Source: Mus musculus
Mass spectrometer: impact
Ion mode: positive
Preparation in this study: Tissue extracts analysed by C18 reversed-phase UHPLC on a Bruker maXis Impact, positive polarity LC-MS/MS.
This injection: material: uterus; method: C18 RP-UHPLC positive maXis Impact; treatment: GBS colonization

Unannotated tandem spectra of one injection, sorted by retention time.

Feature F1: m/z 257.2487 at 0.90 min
234.9527 -> 10000, 252.9571 -> 4917, 248.9420 -> 3506,
230.9302 -> 2610, 236.9482 -> 1918, 212.9205 -> 1740,
84.9605 -> 1348, 198.9268 -> 1326, 216.9384 -> 1268,
158.9293 -> 1226, 253.9611 -> 1169, 194.9506 -> 1105,
235.9523 -> 1005, 250.9402 -> 812

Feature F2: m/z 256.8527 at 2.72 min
234.9515 -> 10000, 102.0922 -> 4121, 252.9591 -> 3694,
236.9485 -> 2362, 216.9414 -> 2104, 248.9424 -> 2104,
123.1176 -> 1985, 202.1051 -> 1879, 145.0506 -> 1753,
230.9326 -> 1602, 81.0691 -> 1206, 176.9397 -> 1193,
198.9283 -> 1187, 254.9587 -> 1143

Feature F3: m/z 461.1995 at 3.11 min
461.1999 -> 10000, 459.1807 -> 3916, 329.8839 -> 428,
308.9071 -> 396, 387.8925 -> 378

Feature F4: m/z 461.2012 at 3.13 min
461.1990 -> 10000, 459.1845 -> 1812, 359.8810 -> 505,
179.0513 -> 430, 86.0973 -> 415

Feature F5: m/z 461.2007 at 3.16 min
461.2001 -> 10000, 459.1829 -> 1674, 102.0913 -> 1437,
340.8953 -> 529

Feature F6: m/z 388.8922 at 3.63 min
205.1327 -> 10000, 178.1209 -> 2134, 206.1347 -> 1038,
205.0988 -> 533, 370.8776 -> 447, 123.1179 -> 404,
196.1321 -> 371, 310.9143 -> 327, 368.8766 -> 305,
207.1374 -> 293, 364.9154 -> 265, 336.9182 -> 258,
346.8987 -> 256, 290.9048 -> 247

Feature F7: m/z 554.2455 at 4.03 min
554.2468 -> 10000, 536.2345 -> 3774, 518.2234 -> 358

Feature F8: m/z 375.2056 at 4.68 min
375.2054 -> 10000, 373.1893 -> 1426, 135.0665 -> 746,
312.9119 -> 696, 372.8895 -> 657, 308.9008 -> 557,
354.8867 -> 523, 248.9396 -> 496

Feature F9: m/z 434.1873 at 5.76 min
119.0865 -> 10000, 135.0807 -> 8818, 133.0665 -> 7134,
107.0852 -> 2258, 303.1227 -> 2036, 166.0392 -> 1335,
120.0895 -> 1167, 134.0666 -> 950, 129.0539 -> 733,
175.0469 -> 586, 131.0201 -> 516, 147.0617 -> 516,
136.0868 -> 445, 300.1116 -> 440

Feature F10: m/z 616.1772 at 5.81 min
616.1783 -> 10000, 557.1622 -> 3105, 558.1672 -> 1229,
614.1860 -> 812, 540.0046 -> 377, 555.1664 -> 343,
559.1758 -> 246, 477.9850 -> 211, 475.9977 -> 186,
498.1394 -> 116, 437.1920 -> 111, 558.0112 -> 106

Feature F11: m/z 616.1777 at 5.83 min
616.1772 -> 10000, 557.1646 -> 2861, 558.1661 -> 1161,
614.1821 -> 763, 540.0062 -> 435, 555.1723 -> 307,
498.1584 -> 222, 559.1709 -> 216, 558.0145 -> 145,
477.9868 -> 116, 544.1528 -> 111, 476.0023 -> 107,
393.9726 -> 101, 455.9879 -> 91

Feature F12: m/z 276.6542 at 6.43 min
184.0754 -> 10000, 104.1073 -> 6758, 216.9794 -> 3167,
112.9909 -> 3013, 198.9666 -> 2900, 136.9342 -> 2788,
190.9650 -> 2651, 149.0138 -> 2384, 228.9780 -> 2314,
124.9997 -> 1868, 180.9599 -> 1859, 162.9471 -> 1609,
172.9529 -> 1549, 210.9681 -> 1549

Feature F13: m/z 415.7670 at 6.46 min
184.0750 -> 10000, 353.2032 -> 8462, 335.1914 -> 7822,
104.1075 -> 4514, 167.0456 -> 3167, 331.2151 -> 2878,
277.1534 -> 2688, 228.9786 -> 2329, 413.2298 -> 2090,
216.9832 -> 1898, 314.0688 -> 1858, 240.0984 -> 1835,
180.9577 -> 1675, 112.9908 -> 1635

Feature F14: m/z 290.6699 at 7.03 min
184.0743 -> 10000, 104.1073 -> 4351, 180.9594 -> 2500,
216.9790 -> 2220, 149.0130 -> 2146, 154.9416 -> 2122,
172.9505 -> 1924, 228.9798 -> 1760, 198.9701 -> 1538,
190.9641 -> 1292, 139.0344 -> 1176, 210.9682 -> 897,
131.0007 -> 872, 136.9292 -> 831

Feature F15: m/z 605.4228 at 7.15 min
605.4237 -> 10000, 184.0742 -> 1924, 104.1081 -> 841,
342.3101 -> 536, 477.2345 -> 458, 562.3203 -> 348,
264.2720 -> 278, 495.2376 -> 251, 341.3047 -> 250,
506.2902 -> 190, 185.0761 -> 182, 602.3705 -> 171,
503.2470 -> 156, 343.3134 -> 153

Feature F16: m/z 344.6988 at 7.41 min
247.0869 -> 10000, 229.0754 -> 4705, 184.0754 -> 2939,
125.0003 -> 2128, 248.0889 -> 1600, 163.0167 -> 1470,
217.0762 -> 1423, 264.2719 -> 822, 211.0652 -> 784,
230.0780 -> 686, 199.0651 -> 658, 155.0405 -> 653,
221.0688 -> 527, 203.0588 -> 457

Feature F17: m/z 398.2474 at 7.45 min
398.2480 -> 10000, 337.2061 -> 3296, 311.1892 -> 1248,
184.0741 -> 1014, 198.9698 -> 1014, 338.2114 -> 977,
264.2699 -> 876, 95.0839 -> 825, 355.2130 -> 756,
124.9998 -> 750, 311.2921 -> 743, 154.9447 -> 699,
396.2261 -> 555, 86.0965 -> 529

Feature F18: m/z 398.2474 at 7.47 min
398.2458 -> 10000, 337.2060 -> 1666, 184.0735 -> 1094,
264.2687 -> 677, 258.0414 -> 507, 180.9582 -> 429,
319.2000 -> 421, 311.1899 -> 402, 396.2296 -> 348,
86.0959 -> 340, 216.9773 -> 333, 198.9675 -> 325,
329.2013 -> 305

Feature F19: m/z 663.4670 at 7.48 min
663.4658 -> 10000, 184.0747 -> 1031, 264.2705 -> 98,
483.4025 -> 70, 421.0757 -> 58

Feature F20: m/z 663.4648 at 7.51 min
663.4653 -> 10000, 184.0747 -> 2615, 311.2878 -> 381,
204.0315 -> 312, 477.3627 -> 287, 341.3010 -> 247,
104.1067 -> 220, 573.2740 -> 213

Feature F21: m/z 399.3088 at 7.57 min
399.3097 -> 10000, 337.2059 -> 288, 184.0765 -> 149,
329.1971 -> 143, 256.0029 -> 117, 311.1907 -> 114,
163.0181 -> 105, 125.0023 -> 87, 355.2217 -> 87,
297.2823 -> 75, 264.2679 -> 64, 343.1982 -> 63,
217.1045 -> 62

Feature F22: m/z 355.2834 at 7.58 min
355.2831 -> 10000, 335.1915 -> 1101, 184.0740 -> 1006,
264.2700 -> 578, 317.1786 -> 441, 124.9995 -> 318,
185.0767 -> 302, 86.0968 -> 235, 217.0753 -> 209

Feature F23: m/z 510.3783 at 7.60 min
371.2668 -> 10000, 311.2961 -> 8882, 362.2609 -> 4954,
371.7674 -> 4497, 380.2724 -> 3979, 264.2699 -> 2615,
362.7644 -> 2070, 380.7721 -> 1791, 258.0433 -> 1713,
198.9700 -> 1622, 216.9798 -> 1606, 312.3003 -> 1569,
372.2691 -> 1417, 184.0765 -> 1237

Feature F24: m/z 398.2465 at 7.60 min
398.2480 -> 10000, 184.0750 -> 1009, 337.2098 -> 837,
175.0158 -> 721, 303.1825 -> 605, 264.2670 -> 426,
231.0756 -> 396, 304.1845 -> 351, 329.2031 -> 325,
317.1870 -> 318, 311.1977 -> 295

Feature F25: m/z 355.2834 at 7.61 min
355.2834 -> 10000, 303.1845 -> 2069, 184.0752 -> 1353,
264.2675 -> 1030, 335.1927 -> 898, 317.1808 -> 729,
285.1751 -> 610, 265.2740 -> 528, 125.0019 -> 499,
304.1910 -> 363, 90.9757 -> 313

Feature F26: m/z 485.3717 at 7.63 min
371.2670 -> 10000, 371.7682 -> 5913, 362.2628 -> 4719,
380.2727 -> 4292, 362.7629 -> 3735, 184.0740 -> 3213,
264.2696 -> 3154, 216.9789 -> 2747, 258.0436 -> 1989,
180.9588 -> 1649, 198.9690 -> 1466, 380.7740 -> 1259,
436.2164 -> 1149, 162.9516 -> 1052

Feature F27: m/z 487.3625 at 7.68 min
487.3610 -> 10000, 371.2666 -> 1040, 362.2589 -> 536,
184.0734 -> 324, 371.7665 -> 280, 264.2693 -> 224,
380.2678 -> 179, 216.9784 -> 172, 362.7651 -> 153,
198.9731 -> 151, 180.9601 -> 143, 485.1152 -> 131,
248.1463 -> 126, 373.2661 -> 117

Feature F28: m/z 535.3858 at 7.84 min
371.2666 -> 10000, 362.2617 -> 5840, 371.7694 -> 4592,
380.2704 -> 4517, 264.2697 -> 2499, 362.7600 -> 2294,
258.0432 -> 1443, 380.7707 -> 1423, 184.0735 -> 1313,
198.9696 -> 1225, 436.2158 -> 1219, 180.9588 -> 1212,
372.2662 -> 1127, 216.9775 -> 1042

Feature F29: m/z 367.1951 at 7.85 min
367.1955 -> 10000, 216.9803 -> 1076, 227.0598 -> 684,
180.9605 -> 615, 209.0502 -> 609, 237.0794 -> 609,
362.2607 -> 530, 123.0156 -> 509, 136.9295 -> 488,
198.9668 -> 477, 228.0718 -> 429

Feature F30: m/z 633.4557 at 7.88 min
633.4538 -> 10000, 184.0775 -> 611, 353.2661 -> 486,
311.2955 -> 211, 567.2774 -> 204

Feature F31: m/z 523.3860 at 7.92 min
371.2662 -> 10000, 362.2622 -> 6431, 371.7663 -> 4067,
380.2701 -> 3596, 362.7628 -> 3418, 264.2697 -> 3132,
258.0419 -> 2177, 380.7729 -> 1812, 216.9794 -> 1588,
184.0747 -> 1582, 372.2679 -> 1501, 198.9682 -> 1066,
436.2128 -> 848, 248.1498 -> 834

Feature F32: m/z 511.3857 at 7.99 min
371.2661 -> 10000, 362.2607 -> 6343, 371.7665 -> 4922,
380.2722 -> 3979, 264.2698 -> 2744, 362.7596 -> 2688,
380.7735 -> 1923, 258.0424 -> 1366, 216.9792 -> 1245,
372.2671 -> 1117, 180.9597 -> 1041, 198.9690 -> 1033,
436.2109 -> 984, 184.0747 -> 826

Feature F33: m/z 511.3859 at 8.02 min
371.2657 -> 10000, 362.2611 -> 6465, 371.7673 -> 4563,
380.2711 -> 3076, 264.2689 -> 2861, 362.7621 -> 2659,
380.7746 -> 1962, 258.0429 -> 1465, 198.9683 -> 1210,
372.2678 -> 1126, 216.9798 -> 1107, 180.9588 -> 1033,
248.1494 -> 895, 240.0316 -> 759

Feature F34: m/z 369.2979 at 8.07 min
369.2982 -> 10000, 216.9801 -> 2974, 180.9577 -> 2286,
311.2968 -> 1691, 264.2749 -> 1450, 362.2580 -> 1149,
198.9691 -> 1107, 184.0758 -> 829, 162.9476 -> 701,
258.0407 -> 651, 338.2087 -> 651, 341.1957 -> 516,
337.2109 -> 504, 312.2965 -> 492

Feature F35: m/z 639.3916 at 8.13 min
639.3927 -> 10000, 637.3721 -> 2271, 184.0761 -> 920,
371.2644 -> 894, 380.2722 -> 709

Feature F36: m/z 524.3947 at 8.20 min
371.2650 -> 10000, 362.2600 -> 4414, 264.2714 -> 3157,
371.7670 -> 2981, 184.0734 -> 2649, 362.7630 -> 2198,
380.2721 -> 2006, 372.2700 -> 1722, 216.9786 -> 1691,
258.0441 -> 1376, 248.1487 -> 1047, 380.7725 -> 854,
240.0314 -> 842, 198.9711 -> 829

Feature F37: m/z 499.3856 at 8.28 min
371.2653 -> 10000, 362.2605 -> 5771, 371.7669 -> 4902,
264.2697 -> 3494, 380.2712 -> 3237, 362.7639 -> 2493,
380.7748 -> 2097, 198.9684 -> 1565, 497.2785 -> 1521,
184.0744 -> 1509, 258.0381 -> 1277, 248.1470 -> 939,
436.2159 -> 908, 240.0258 -> 839

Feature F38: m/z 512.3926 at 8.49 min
371.2637 -> 10000, 362.2610 -> 4685, 371.7661 -> 3157,
380.2733 -> 3132, 264.2671 -> 2507, 362.7614 -> 2274,
198.9678 -> 1910, 372.2701 -> 1807, 380.7709 -> 1787,
258.0421 -> 1676, 180.9574 -> 1066, 216.9762 -> 1039,
162.9471 -> 948, 389.2767 -> 858

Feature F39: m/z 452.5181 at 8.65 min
452.5180 -> 10000, 451.2463 -> 1980, 452.2639 -> 342

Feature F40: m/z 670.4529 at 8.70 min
670.4533 -> 10000, 184.0723 -> 312, 667.4051 -> 268,
311.2923 -> 215

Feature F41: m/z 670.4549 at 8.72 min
670.4538 -> 10000, 667.4156 -> 216, 184.0705 -> 170,
668.4146 -> 132, 389.2564 -> 112, 447.2921 -> 107,
175.1381 -> 85

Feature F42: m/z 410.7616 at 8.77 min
343.1935 -> 10000, 361.2028 -> 4944, 184.0723 -> 2111,
362.2090 -> 1799, 344.1923 -> 1578, 163.0160 -> 1163,
86.0981 -> 1145, 331.2112 -> 1053, 124.9987 -> 977,
337.2024 -> 908, 216.9791 -> 654, 345.1964 -> 636,
265.2722 -> 613, 180.9566 -> 573

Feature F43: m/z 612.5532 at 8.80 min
255.2309 -> 10000, 283.2626 -> 9976, 612.5526 -> 4087,
284.2662 -> 1976, 256.2356 -> 1536, 610.7297 -> 824,
311.2943 -> 801, 227.2012 -> 587

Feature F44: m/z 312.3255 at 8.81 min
312.3250 -> 10000, 88.0764 -> 1343, 310.3124 -> 492

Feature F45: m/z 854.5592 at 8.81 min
184.0735 -> 10000, 854.5576 -> 2111, 671.4979 -> 1935,
795.4875 -> 1461, 146.9809 -> 1041, 672.4999 -> 871,
796.4924 -> 730, 185.0780 -> 566, 649.5165 -> 342,
86.0967 -> 329, 797.4877 -> 321, 852.5941 -> 308,
673.5071 -> 266

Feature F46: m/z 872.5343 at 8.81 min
804.5451 -> 10000, 805.5476 -> 4980, 184.0730 -> 3813,
745.4719 -> 3567, 621.4790 -> 3245, 746.4764 -> 1824,
146.9816 -> 1464, 622.4841 -> 1213, 806.5538 -> 1141,
599.5014 -> 695, 869.5417 -> 566, 86.0963 -> 371,
813.5065 -> 344, 600.5084 -> 340

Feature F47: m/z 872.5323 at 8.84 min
804.5457 -> 10000, 805.5468 -> 4934, 184.0734 -> 3923,
745.4758 -> 3894, 621.4803 -> 3167, 746.4744 -> 2081,
146.9823 -> 1724, 806.5485 -> 1571, 622.4857 -> 1477,
599.4981 -> 560, 870.5519 -> 470, 623.4874 -> 434,
86.0944 -> 432, 747.4756 -> 389

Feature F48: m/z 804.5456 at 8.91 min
804.5455 -> 10000, 621.4811 -> 9282, 184.0733 -> 8584,
745.4721 -> 6978, 146.9817 -> 6157, 622.4847 -> 4058,
746.4767 -> 3396, 599.4990 -> 1854, 86.0964 -> 1118,
623.4871 -> 963, 600.5031 -> 825, 313.2732 -> 824,
747.4786 -> 779, 489.2353 -> 521

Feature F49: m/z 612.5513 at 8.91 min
283.2624 -> 10000, 255.2311 -> 9209, 612.5524 -> 3992,
256.2352 -> 1862, 284.2650 -> 1846, 227.2007 -> 672,
311.2956 -> 583, 285.2681 -> 391

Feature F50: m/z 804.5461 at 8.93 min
804.5455 -> 10000, 621.4810 -> 9634, 745.4726 -> 7119,
146.9817 -> 6304, 622.4840 -> 4368, 184.0730 -> 3518,
746.4762 -> 3428, 599.4997 -> 2065, 86.0965 -> 1097,
313.2728 -> 916, 600.5027 -> 904, 623.4879 -> 856,
747.4781 -> 801, 489.2348 -> 500

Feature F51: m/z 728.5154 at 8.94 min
146.9818 -> 10000, 728.5150 -> 7202, 184.0729 -> 6826,
669.4404 -> 5361, 545.4498 -> 4746, 523.4697 -> 3691,
670.4460 -> 1852, 546.4530 -> 1812, 524.4704 -> 1262,
86.0965 -> 1040, 668.4893 -> 847, 164.9921 -> 770,
544.5023 -> 667, 542.4902 -> 570

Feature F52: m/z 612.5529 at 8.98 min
255.2319 -> 10000, 283.2622 -> 9565, 612.5522 -> 4224,
256.2342 -> 1692, 284.2661 -> 1654, 227.1985 -> 676,
311.2947 -> 569

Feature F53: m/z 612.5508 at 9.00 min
283.2624 -> 10000, 255.2314 -> 9028, 612.5515 -> 4932,
284.2662 -> 2223, 256.2338 -> 1694, 311.2924 -> 576,
227.1998 -> 531, 285.2679 -> 292, 312.2960 -> 256

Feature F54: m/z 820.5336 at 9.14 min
184.0726 -> 10000, 804.5420 -> 1586, 146.9814 -> 1511,
621.4771 -> 1244, 637.4734 -> 1180, 761.4642 -> 1005,
745.4714 -> 981, 754.5316 -> 975, 805.5480 -> 905,
818.5819 -> 842, 820.5366 -> 829, 647.4917 -> 795,
639.4902 -> 686, 763.4832 -> 634

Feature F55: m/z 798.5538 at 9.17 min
184.0728 -> 10000, 621.4813 -> 6118, 146.9812 -> 4062,
745.4702 -> 3481, 599.4991 -> 1471, 796.5347 -> 729,
86.0961 -> 685, 185.0748 -> 562, 798.5463 -> 551,
313.2718 -> 534, 612.4623 -> 509, 613.4737 -> 396,
728.5106 -> 367, 737.4580 -> 364

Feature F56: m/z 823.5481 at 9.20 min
184.0730 -> 10000, 823.5517 -> 3147, 637.4727 -> 2006,
820.5312 -> 1733, 754.5250 -> 1731, 761.4639 -> 1555,
146.9817 -> 1521, 821.5475 -> 1110, 762.4662 -> 999,
638.4763 -> 904, 639.4886 -> 859, 763.4799 -> 801,
86.0962 -> 720, 695.4576 -> 668

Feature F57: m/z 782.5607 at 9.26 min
184.0726 -> 10000, 146.9811 -> 1104, 780.5428 -> 1096,
782.5610 -> 930, 597.4794 -> 710, 721.4702 -> 660,
185.0758 -> 588, 575.4988 -> 365, 722.4738 -> 312,
598.4841 -> 294, 86.0963 -> 230

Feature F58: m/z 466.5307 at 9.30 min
466.5304 -> 10000, 464.5138 -> 1008

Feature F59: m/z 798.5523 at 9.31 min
184.0728 -> 10000, 621.4802 -> 4705, 146.9811 -> 2825,
745.4714 -> 2278, 599.4940 -> 759, 798.5437 -> 687,
796.5269 -> 677, 780.5428 -> 601, 612.4630 -> 587,
86.0959 -> 553, 185.0754 -> 549, 739.4799 -> 545,
615.4880 -> 511, 737.4523 -> 477

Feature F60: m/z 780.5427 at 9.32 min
184.0725 -> 10000, 780.5423 -> 3052, 146.9812 -> 2795,
721.4700 -> 1854, 597.4792 -> 1852, 575.4977 -> 978,
722.4732 -> 832, 598.4834 -> 770, 185.0754 -> 488,
86.0962 -> 448, 576.5007 -> 399
